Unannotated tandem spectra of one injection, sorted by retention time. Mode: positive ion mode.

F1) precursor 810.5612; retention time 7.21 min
111.0795/38
121.1022/47
135.0768/36
139.0335/39
187.8819/38
196.0933/38
310.1943/38
313.2708/38
337.0980/96
351.9869/36
366.1276/42
367.2859/36
397.3688/39
473.3206/56
477.3344/38
538.3927/39
539.8699/38
757.5212/36
806.6069/204
807.6146/136
808.6087/58
810.5631/999

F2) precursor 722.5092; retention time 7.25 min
122.0866/23
150.0627/25
208.0839/26
262.9109/26
277.1340/25
298.1678/25
328.8911/25
337.1996/38
354.9361/27
381.1093/74
453.3579/23
505.2973/28
508.5157/23
601.3734/25
649.3723/24
679.5090/24
701.5330/30
718.5621/104
719.4651/42
719.5602/121
720.4540/25
722.5099/999

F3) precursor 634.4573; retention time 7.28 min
95.0808/24
123.0793/27
137.0899/24
151.1191/26
156.0789/31
246.2996/24
321.1869/26
323.1439/24
337.1097/44
365.1350/55
366.1420/46
420.3467/26
529.2244/32
537.4475/26
546.9004/26
569.2792/27
582.4229/29
614.4816/29
627.3365/26
630.4947/32
631.4861/65
634.4559/999

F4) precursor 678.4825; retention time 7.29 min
337.1040/524
338.1067/98
365.1353/999
366.1370/160
367.1404/52
674.5385/39
678.4791/68

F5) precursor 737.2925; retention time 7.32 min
105.0310/74
121.0935/66
139.0031/63
181.1256/68
184.1050/57
251.0966/63
287.1385/60
296.9538/66
337.1058/93
369.6522/71
379.2352/101
421.2260/71
497.3160/60
506.7821/63
508.8116/74
508.8430/74
573.4042/63
652.2025/74
733.4668/96
735.4088/77
735.4810/140
737.2908/999

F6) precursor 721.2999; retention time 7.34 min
105.0319/784
107.0393/301
123.0418/312
163.0666/258
177.0900/988
178.0934/419
224.0967/247
229.8143/301
265.1658/322
345.1314/269
363.2924/354
365.1339/999
377.1952/386
378.1940/279
381.1075/419
382.1095/354
399.1775/269
421.2587/269
712.9335/258
719.3788/290
719.4426/354
719.5157/397

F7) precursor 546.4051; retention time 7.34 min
105.0331/89
107.9628/98
175.1316/98
187.1442/85
191.1031/106
191.1883/85
205.1006/85
237.9871/89
243.1460/85
243.2638/89
275.1122/85
309.0554/119
354.1126/85
441.3319/85
446.2405/98
487.1051/123
497.8970/102
510.3959/85
526.4518/208
527.3646/145
537.2678/94
546.4052/999

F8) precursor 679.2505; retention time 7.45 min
109.0999/26
121.1001/27
126.0616/22
146.0711/23
191.0097/24
300.2105/23
314.3027/24
323.6838/22
337.1040/609
338.1068/110
339.1200/22
365.1335/999
366.1381/396
367.1069/25
367.1407/46
438.3521/23
457.3428/34
553.3588/23
624.4368/22
637.9127/27
677.3934/30
677.4267/26

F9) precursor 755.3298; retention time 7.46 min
95.0885/56
157.1164/68
167.1115/59
189.1021/76
227.0648/68
227.1229/56
265.1755/59
294.0147/68
335.2019/53
357.1908/53
365.1345/999
366.1373/135
369.1401/59
379.2313/65
400.2513/53
441.9001/65
443.2385/53
453.8237/53
462.0988/56
515.2538/62
684.4986/56
717.2185/56

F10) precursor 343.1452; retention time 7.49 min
105.0324/593
106.0379/67
131.0851/54
135.1161/54
143.0021/49
146.0903/67
163.0746/999
163.1084/62
163.1327/62
164.0770/207
179.1722/54
309.1916/52
330.9494/54
339.1482/60
341.2714/80
341.4000/49

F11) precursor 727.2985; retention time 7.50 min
109.1019/55
113.0578/48
149.0609/55
183.8461/50
192.1158/58
214.1617/48
235.1676/48
251.0398/48
288.0724/48
337.1046/999
337.1874/60
338.1075/295
365.1249/82
413.1249/50
469.3453/50
490.3001/50
493.4042/53
533.8216/58
551.2328/53
557.8153/48
681.3967/55
725.4748/125

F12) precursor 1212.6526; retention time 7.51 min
111.0427/164
129.0548/225
177.0912/415
183.0993/266
201.1117/671
202.1141/266
255.1604/190
269.0812/169
273.1672/266
377.1941/287
401.2182/405
401.2702/143
402.2119/215
545.2336/205
603.3083/190
642.3110/143
695.3678/236
841.4160/149
895.4565/190
945.4421/154
999.5019/220
1212.6514/999

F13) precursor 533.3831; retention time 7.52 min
121.0988/84
141.1097/201
183.1324/102
258.2636/106
309.2774/999
310.2795/326
321.1859/91
392.7572/88
484.8083/88
502.8510/95
504.7341/91
505.3284/91
522.8405/91
524.8694/267
525.3714/260
525.8818/128
527.3441/252
527.8557/135
529.8144/99
531.3293/99
531.3669/121
533.3823/702

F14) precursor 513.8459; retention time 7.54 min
161.1364/98
177.0892/161
183.1028/106
211.1313/165
246.1029/98
265.2498/149
309.2756/948
310.2804/349
357.0140/110
495.3553/129
502.8604/403
503.3613/372
503.8628/219
505.3323/450
505.8335/255
506.3274/172
506.8449/200
511.3101/106
511.3680/540
511.6855/114
511.8726/161
513.8512/999

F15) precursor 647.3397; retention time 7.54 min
142.9372/87
171.1214/57
195.0589/57
221.0741/57
223.1927/62
259.0309/57
265.1028/72
292.9417/62
309.1251/70
332.1511/60
333.2064/60
337.1034/999
338.1086/174
355.0932/65
361.2450/67
365.1346/80
366.1429/62
426.3746/62
471.2811/67
527.3883/341
528.3942/67
647.3374/643

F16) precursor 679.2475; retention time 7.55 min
164.0823/23
203.1434/20
337.1032/457
338.1061/132
339.1089/21
365.1351/999
366.1382/227
367.1398/64
445.2622/20
508.1702/22
677.4542/33

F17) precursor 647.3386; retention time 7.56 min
95.0497/68
105.0330/77
157.0765/68
177.0522/74
203.1293/77
237.0691/106
251.0962/74
308.1542/71
337.1040/725
347.1657/71
365.1325/148
397.2063/77
494.2967/84
527.3928/280
528.3962/135
529.3903/116
543.3735/74
598.4369/71
613.4513/77
645.3254/81
645.4465/100
647.3412/999

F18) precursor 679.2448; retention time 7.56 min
337.1016/448
338.1082/124
365.1344/999
366.1399/170
367.1376/44
676.4632/33

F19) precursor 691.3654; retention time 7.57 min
146.1024/68
151.1117/74
163.1465/83
195.0592/127
214.9479/86
239.0829/118
295.2090/80
309.1427/68
340.2328/77
365.1348/103
377.2146/74
381.1172/74
473.2860/74
495.1635/86
499.3619/71
502.3118/68
571.4176/278
572.4191/92
639.5052/68
681.9882/68
689.4802/130
691.3643/999

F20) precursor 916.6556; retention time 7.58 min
125.0968/40
129.0682/38
137.1318/38
177.0020/40
177.1117/56
247.9287/42
254.9674/35
309.2772/644
310.2822/114
321.9284/46
341.1135/35
519.0198/36
545.9551/44
657.9880/36
658.0287/35
675.9914/50
677.9721/129
678.9718/39
789.9932/153
899.6235/106
900.6345/95
916.6577/999

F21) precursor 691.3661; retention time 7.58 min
105.0738/91
113.0579/71
219.1481/88
221.1363/77
283.0866/74
287.1519/65
365.1329/79
381.1073/85
394.0467/68
477.2648/68
538.3373/74
571.4164/340
571.6534/65
572.4210/179
573.4268/71
609.3563/68
636.2565/65
642.0619/71
675.4657/97
688.4218/102
689.4791/88
691.3665/999

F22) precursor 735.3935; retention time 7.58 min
125.0991/106
148.1158/86
213.0517/90
227.1307/98
313.1898/90
337.1126/86
339.1299/86
353.1404/119
365.1367/123
366.1313/90
415.2321/86
423.2891/94
449.3242/86
553.3727/94
573.4041/94
615.4473/491
616.4429/102
633.4606/168
634.4543/139
714.5427/94
733.4865/168
735.3915/999

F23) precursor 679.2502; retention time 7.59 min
159.1163/21
207.1414/26
337.1040/511
338.1058/84
365.1353/999
366.1354/191
367.1414/28
676.4460/24
677.4202/30

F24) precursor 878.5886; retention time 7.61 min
131.0885/134
141.1182/134
227.1067/129
237.0862/129
239.0894/152
247.2083/193
251.0534/169
331.1881/281
337.1003/228
349.7562/146
365.1373/228
383.2139/134
424.2877/158
467.3145/158
535.3347/134
576.3547/146
781.4944/204
874.6466/281
875.5459/140
875.5904/152
876.6048/199
878.5862/999

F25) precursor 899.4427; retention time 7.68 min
105.0994/363
106.1020/56
111.1134/138
123.1201/158
129.1349/37
137.1809/38
177.2019/999
178.1795/31
178.2066/159
183.2162/33
255.3224/32
377.4337/758
378.4349/225
379.4358/76
511.5666/41
577.6650/526
578.6645/212
579.6735/35
705.7998/64
777.8989/128
778.9078/109
779.8951/43

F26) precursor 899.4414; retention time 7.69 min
105.0983/272
106.1071/47
111.1131/174
123.1218/76
137.1798/73
177.2024/999
178.2054/230
179.2102/49
183.2165/63
255.3163/72
377.4335/643
378.4387/127
379.4439/38
505.5688/66
577.6663/468
578.6707/241
579.6761/39
580.6696/40
705.7898/158
706.7993/48
777.8917/131
778.8920/40

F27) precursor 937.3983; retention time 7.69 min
217.2390/730
222.2832/960
233.2770/999
245.2892/884
271.1345/807
271.3310/768
303.1194/884
305.1275/807
306.2889/768
341.3993/922
380.1030/807
481.6717/730
521.5443/730
533.4796/768
625.7371/807
873.0209/730
924.1812/615
934.2286/538
934.6146/538
935.2181/538
935.3096/500

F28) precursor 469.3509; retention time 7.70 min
105.1362/279
133.1680/441
157.1870/215
175.2030/215
177.2029/763
178.2246/247
201.0608/215
205.2457/247
214.2507/311
221.2826/215
235.2189/226
239.2994/709
240.3046/322
347.0150/226
351.3854/269
362.3251/226
379.3628/226
400.9505/279
449.6659/999
450.6713/892
451.0731/269
467.3352/279

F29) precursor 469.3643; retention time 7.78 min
97.0900/103
133.0868/110
157.0865/95
175.0106/95
177.0840/95
179.1788/114
185.1397/110
231.1786/110
232.1318/95
313.3024/162
327.2419/151
385.8144/107
391.3409/162
427.3648/125
440.4136/110
453.8365/110
460.8456/764
461.3510/419
461.8469/231
462.3518/264
463.3243/430
469.3615/999

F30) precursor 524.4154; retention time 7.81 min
122.0845/136
133.1017/115
156.1013/115
205.1086/115
209.0430/115
211.1235/109
220.1412/109
283.1682/191
329.3105/115
360.1316/126
365.1413/120
366.1488/131
402.0394/126
455.2523/126
475.3820/126
479.3981/126
480.3992/126
482.5569/120
521.1984/120
521.3406/999
522.3480/486
524.4137/349

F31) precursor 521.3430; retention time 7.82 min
107.0888/56
125.0978/51
142.0930/51
191.1031/56
197.2198/51
211.1293/51
227.0550/69
227.1259/649
228.1326/123
245.1375/156
246.1374/147
247.1419/62
261.1056/56
297.1252/54
313.2731/450
313.3191/58
314.2739/125
365.1273/58
483.3657/845
484.3693/546
485.3706/116
521.3454/999

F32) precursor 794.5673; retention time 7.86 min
124.9992/116
125.0614/81
137.1017/81
163.0756/93
205.0011/93
239.1573/85
263.0755/85
325.2061/89
337.1034/185
365.1334/116
383.3116/81
451.3794/85
457.3972/89
464.2814/89
570.8843/89
701.4612/85
709.3924/89
772.0920/89
790.6128/166
792.5048/104
792.6289/120
794.5676/999

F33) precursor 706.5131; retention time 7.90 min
187.1087/20
313.2707/34
365.1346/999
366.1355/195
367.1416/70
368.1335/29
445.2708/24
542.5200/20
686.5077/20
686.5530/26
702.5579/48
703.4972/32
703.5823/38
706.5124/324

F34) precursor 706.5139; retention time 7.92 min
163.0763/29
249.0529/28
254.1109/22
343.1552/30
365.1346/999
366.1380/296
367.1403/40
368.1378/22
393.3050/22
463.3944/20
702.5349/23
702.5831/23
706.5175/142

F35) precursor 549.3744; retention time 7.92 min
139.1085/57
233.1172/55
237.1076/47
246.1030/60
264.1598/47
337.0981/127
341.2909/62
365.1376/47
453.3408/55
471.3625/35
472.0021/52
480.9899/65
509.9960/57
511.3909/32
514.4009/57
517.1824/52
529.3842/47
540.0037/47
547.3637/261
549.3752/999

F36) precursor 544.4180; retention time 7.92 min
97.1006/55
107.9669/53
121.1022/77
123.0793/55
125.0953/89
209.2326/58
227.1267/347
228.1267/72
245.1359/144
246.1445/67
264.2276/63
295.6840/55
299.2620/58
308.2903/58
337.1006/63
339.2323/55
339.2862/207
353.3010/55
507.3699/156
509.3813/999
510.3854/241
511.3806/58

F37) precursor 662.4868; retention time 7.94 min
111.0397/76
115.0132/69
145.1019/69
171.0149/69
227.1242/73
239.1417/80
251.1186/69
321.2062/76
351.1669/83
364.7187/80
366.1358/83
383.2296/76
397.1866/73
463.3048/83
495.3450/73
541.3974/76
627.5308/97
658.5455/86
659.4489/76
659.4861/100
659.5340/138
662.4870/999

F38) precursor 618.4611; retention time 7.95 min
115.0751/75
134.1059/66
207.0786/60
213.1128/75
227.1308/63
244.1640/66
298.1405/60
300.2830/60
307.1536/78
309.2758/69
326.1891/63
337.1023/66
353.1930/66
367.2100/60
574.3046/63
598.4908/87
602.4370/66
614.5306/63
615.2405/63
615.5178/96
616.5176/72
618.4617/999

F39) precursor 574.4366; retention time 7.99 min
119.9497/119
151.0701/131
177.1236/125
185.0503/137
261.1056/200
262.9462/131
307.2369/131
327.2704/144
337.1029/512
337.1410/144
338.1017/125
365.1358/125
366.1358/125
367.3696/137
385.2597/162
471.9762/150
496.4205/119
554.4487/162
561.5637/119
571.3942/112
571.4678/125
574.4327/999

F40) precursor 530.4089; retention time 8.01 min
141.1184/69
158.1174/61
178.1122/61
197.0580/61
206.9156/56
227.1290/101
233.0780/53
245.1405/88
307.1573/59
327.2925/64
437.3401/64
446.9972/61
451.3752/77
467.3452/67
488.2207/75
497.3804/133
498.3953/80
509.3863/77
510.4255/93
511.6143/59
528.1277/59
530.4126/999

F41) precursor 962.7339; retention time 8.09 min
111.0406/60
115.1092/50
117.0907/48
175.1300/55
189.0885/58
231.1978/85
233.1786/60
273.1668/48
283.1570/48
343.2431/48
351.2639/48
373.1965/53
387.7891/53
468.2351/50
512.2303/50
523.2401/58
623.3327/55
625.4460/50
946.7230/113
959.6638/65
960.6279/68
962.7332/999

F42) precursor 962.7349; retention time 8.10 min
115.1050/35
117.0880/31
173.1534/55
207.1330/29
231.1962/47
233.1825/41
235.1953/35
247.0242/37
249.1944/32
347.2749/47
361.0339/31
515.3535/31
572.3815/29
617.4421/35
623.3391/41
631.4270/31
651.4567/33
749.3852/32
892.4669/35
914.5358/29
960.2646/36
962.7355/999

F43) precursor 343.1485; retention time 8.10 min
105.0309/562
106.0385/91
128.9689/64
141.1113/70
163.0744/999
164.0776/182
165.0840/128
251.9071/61
252.9052/61
293.2214/61
307.2304/73
309.1989/58
311.2159/64
340.4062/46
341.3048/67

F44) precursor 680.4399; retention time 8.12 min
107.0476/24
119.0870/23
125.1325/26
223.0950/22
229.1097/25
241.2124/24
327.2060/26
336.8932/22
337.1041/413
338.0400/22
338.1061/212
338.2008/22
365.1357/999
365.1906/35
366.1373/215
367.1368/49
380.2310/22
398.7097/23
448.8105/23
621.4103/25
677.4219/65
680.4434/127

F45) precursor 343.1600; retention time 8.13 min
105.0318/559
106.0339/54
119.0870/49
162.1476/49
163.0751/999
164.0769/256
165.0838/51
222.1102/60
231.1545/62
240.2361/47
261.2052/42
284.0376/49
291.1685/54
301.0932/56

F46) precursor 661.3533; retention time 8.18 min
125.0012/86
125.0968/83
142.9413/118
151.0962/93
162.0994/83
171.0798/80
239.0870/76
245.2336/80
256.2165/83
260.1906/80
265.0945/131
295.2090/76
307.2195/80
313.2766/114
319.1570/83
327.1482/118
398.0467/83
507.4002/107
541.3992/377
542.4076/86
659.4437/200
661.3547/999

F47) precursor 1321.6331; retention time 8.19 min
177.0893/52
255.1579/38
377.1974/39
378.2032/54
383.1983/35
412.0184/30
419.2655/28
451.2648/27
545.2386/58
546.2310/26
600.2669/30
601.3165/26
745.3425/31
799.3841/27
800.3865/64
801.4113/27
1000.5258/38
1145.5426/28
1316.6667/46
1317.6859/45
1318.6902/131
1321.6353/999

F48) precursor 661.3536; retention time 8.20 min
151.0363/85
157.0964/119
166.0927/92
177.0903/105
185.1288/88
197.1359/102
227.2086/95
313.2755/122
377.1935/92
401.2183/88
421.3769/194
428.2487/88
439.3923/119
440.3967/88
467.3787/129
468.3826/105
507.4157/153
537.3690/92
541.3987/238
543.4188/88
607.4976/102
661.3542/999

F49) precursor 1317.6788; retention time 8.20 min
105.0330/461
177.0879/558
178.0918/451
216.0979/225
228.1355/235
256.1560/333
283.1434/235
293.1413/225
298.1678/225
377.1942/999
378.1933/813
383.2114/323
401.2078/235
584.3195/294
679.4104/235
711.3416/333
745.3398/274
750.8382/235
778.4091/274
799.3904/304
1145.5359/245
1317.6942/666

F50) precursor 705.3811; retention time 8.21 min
163.0729/41
365.1337/999
366.1354/190
585.4373/27
586.4338/49
705.3808/316

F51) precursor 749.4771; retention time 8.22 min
133.0190/259
154.0833/250
173.1525/394
221.0593/269
232.1801/240
250.1019/240
269.7160/250
270.2218/317
283.1166/230
327.7741/298
337.1029/240
365.1317/250
366.1235/298
629.4572/999
647.4681/269
648.4758/269
649.4760/269
743.5632/384
744.0630/259
747.4741/365
747.5285/394
749.4792/758

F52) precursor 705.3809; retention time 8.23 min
105.0325/39
142.9351/25
163.0758/53
309.1277/21
337.1024/25
343.1500/28
365.1343/999
366.1373/218
367.1436/25
541.3920/22
585.4343/88
586.4350/32
605.4476/21
625.5159/30
703.5114/34
705.3815/494

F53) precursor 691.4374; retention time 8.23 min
95.0478/97
107.0816/155
121.0650/93
125.0956/167
137.0573/101
209.0735/152
227.1274/416
313.2636/105
340.3097/97
341.2262/97
397.2233/443
398.2231/113
415.2267/330
416.2329/288
483.3681/272
484.3727/291
653.4598/179
654.4608/140
655.4629/140
689.4204/187
689.4879/229
691.4338/999

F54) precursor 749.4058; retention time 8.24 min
170.0879/65
184.1238/63
214.1703/61
217.0341/65
239.0878/61
243.1737/63
270.2187/61
289.2298/87
324.1559/63
337.1086/75
443.8621/63
463.3516/70
604.4387/61
629.4538/325
630.4595/289
648.4665/119
649.4738/82
746.5139/82
747.4599/116
747.5009/63
747.6816/61
749.4066/999

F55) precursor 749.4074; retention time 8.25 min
173.0357/65
173.1541/89
174.1595/61
175.1362/112
185.1318/61
231.1940/75
243.1242/61
263.2462/65
269.7123/63
360.9354/77
365.1391/91
437.5018/58
463.3604/77
629.4570/327
630.4587/163
648.4653/128
649.4650/68
670.5097/61
746.5267/75
747.4404/77
747.4913/131
749.4080/999

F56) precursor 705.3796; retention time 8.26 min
187.1469/25
205.1461/30
229.1216/29
273.1798/29
290.2225/31
300.3000/25
315.2903/29
338.1055/28
343.1481/37
358.7404/25
365.1342/999
366.1379/257
367.1331/44
375.2578/28
379.2523/32
406.2958/28
406.3239/26
406.9012/36
585.4323/86
604.4501/26
615.8912/34
705.3810/311

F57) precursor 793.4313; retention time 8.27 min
122.0866/93
175.0921/93
181.1229/71
231.1907/81
239.0903/84
243.8408/74
286.1994/74
321.2490/78
347.1288/78
347.2881/81
365.1314/115
414.8239/78
447.3176/93
604.1165/78
673.4867/298
674.4860/105
692.5001/105
693.5019/74
790.5135/74
790.5724/105
791.4957/109
793.4361/999

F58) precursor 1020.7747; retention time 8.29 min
107.0867/72
115.0516/56
115.1092/59
173.1515/109
191.1554/69
231.1897/61
232.1955/53
273.1701/56
284.1348/56
336.2111/56
362.2437/53
365.1480/59
435.2553/59
443.1927/53
460.9202/56
461.2532/61
500.1889/61
545.3629/56
579.4330/53
633.3217/56
1018.9417/53
1020.7740/999

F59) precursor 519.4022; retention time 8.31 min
159.1339/134
173.1503/260
177.0880/150
212.1532/90
231.2007/90
233.1674/142
269.7196/106
270.2142/90
272.1917/102
291.7216/90
298.7417/181
347.2752/102
419.2047/102
481.3644/165
498.8736/94
510.8903/999
511.3943/464
513.3718/228
513.8702/362
517.3410/169
517.3839/110
519.4020/389

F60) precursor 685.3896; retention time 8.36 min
109.0957/63
171.1084/61
177.0879/129
185.1326/71
227.1288/115
249.1376/80
279.2428/68
281.1630/66
301.1998/63
338.1038/139
339.2810/92
342.2742/68
367.1429/73
369.2216/66
481.3843/71
504.3500/66
507.3667/82
510.3818/89
651.4837/75
653.4533/66
683.3907/66
685.3922/999

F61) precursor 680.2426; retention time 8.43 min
105.0371/34
147.1133/38
165.0975/34
177.0924/35
178.0943/32
268.1720/49
283.2605/38
337.1030/700
338.1094/176
339.1089/47
342.2637/32
343.1494/34
365.0630/34
365.1338/999
366.1369/405
367.1389/38
379.2501/34
383.2099/35
547.3978/38
639.4271/35
643.4479/35
678.4847/46

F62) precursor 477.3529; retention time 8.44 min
93.0657/82
151.1118/72
175.1185/72
190.0931/75
226.0414/78
277.1373/78
337.1047/112
387.2606/65
425.3820/78
461.4239/82
477.3510/999

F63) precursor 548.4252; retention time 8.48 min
117.0891/171
141.1255/95
173.1500/148
175.1351/106
231.1921/95
243.1769/87
290.7311/95
295.2299/182
298.7383/91
328.2535/87
328.2823/91
328.7724/95
337.1034/216
347.2884/103
411.2726/87
533.9922/87
539.9115/832
540.4161/422
540.9153/171
542.3868/311
543.9154/114
548.4253/999

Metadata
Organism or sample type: Homo sapiens
Mass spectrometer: maXis
Preparation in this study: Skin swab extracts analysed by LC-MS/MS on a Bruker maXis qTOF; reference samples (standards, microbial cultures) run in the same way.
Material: skin swab
Title: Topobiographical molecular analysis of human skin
